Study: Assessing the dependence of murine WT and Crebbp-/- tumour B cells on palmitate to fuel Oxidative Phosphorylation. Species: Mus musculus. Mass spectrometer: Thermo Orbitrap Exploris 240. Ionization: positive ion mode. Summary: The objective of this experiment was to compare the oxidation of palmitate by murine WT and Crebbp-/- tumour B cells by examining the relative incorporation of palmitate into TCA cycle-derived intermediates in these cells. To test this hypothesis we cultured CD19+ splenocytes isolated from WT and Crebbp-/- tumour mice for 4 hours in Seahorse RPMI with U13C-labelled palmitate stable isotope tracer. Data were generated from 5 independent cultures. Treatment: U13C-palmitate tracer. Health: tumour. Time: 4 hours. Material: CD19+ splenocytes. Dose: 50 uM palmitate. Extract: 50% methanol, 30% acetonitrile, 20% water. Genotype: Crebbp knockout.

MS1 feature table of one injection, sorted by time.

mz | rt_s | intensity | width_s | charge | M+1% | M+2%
477.205 | 245 | 1.1e6 | 11 | 1 | 20 | 8
342.169 | 245 | 9.4e5 | 16 | 1 | 14 | 5
499.187 | 245 | 2.2e5 | 12 | - | - | -
710.275 | 245 | 2.0e5 | 12 | 1 | 40 | -
240.103 | 245 | 1.2e5 | 11 | - | - | -
661.282 | 245 | 9.9e4 | 14 | - | - | -
353.126 | 245 | 6.1e4 | 19 | - | - | -
183.138 | 245 | 5.9e4 | 115 | - | - | -
472.176 | 246 | 7.4e5 | 18 | 1 | 17 | 9
432.183 | 246 | 1.3e5 | 13 | - | - | -
283.070 | 246 | 9.2e4 | 19 | - | - | -
737.286 | 246 | 6.3e4 | 8 | - | - | -
161.092 | 246 | 5.9e4 | 19 | - | - | -
239.116 | 247 | 1.2e5 | 6 | - | - | -
113.054 | 247 | 6.1e4 | 8 | - | - | -
186.124 | 247 | 5.5e5 | 8 | - | - | -
112.051 | 247 | 2.9e5 | 12 | - | - | -
200.237 | 247 | 1.6e5 | 27 | - | - | -
228.098 | 247 | 1.4e5 | 14 | - | - | -
239.114 | 248 | 8.5e4 | 5 | - | - | -
213.185 | 248 | 7.8e4 | 25 | - | - | -
466.197 | 248 | 6.5e4 | 8 | - | - | -
194.085 | 249 | 9.3e5 | 13 | - | - | -
370.201 | 249 | 4.2e5 | 14 | - | - | -
212.106 | 249 | 1.6e5 | 38 | - | - | -
439.186 | 249 | 1.3e5 | 12 | 1 | 29 | -
262.165 | 250 | 1.7e5 | 17 | - | - | -
76.076 | 250 | 9.8e4 | 21 | - | - | -
212.108 | 250 | 8.2e4 | 20 | - | - | -
239.200 | 250 | 6.0e4 | 115 | - | - | -
212.089 | 251 | 3.6e5 | 44 | - | - | -
452.395 | 251 | 6.3e4 | 173 | - | - | -
371.204 | 252 | 5.8e4 | 14 | - | - | -
103.087 | 253 | 9.4e5 | 5 | - | - | -
98.071 | 253 | 2.5e5 | 5 | - | - | -
130.050 | 253 | 9.7e4 | 22 | - | - | -
104.107 | 253 | 6.1e4 | 7 | - | - | -
194.085 | 256 | 1.0e6 | 6 | - | - | -
212.052 | 256 | 7.4e4 | 89 | - | - | -
344.193 | 256 | 6.0e4 | 9 | - | - | -
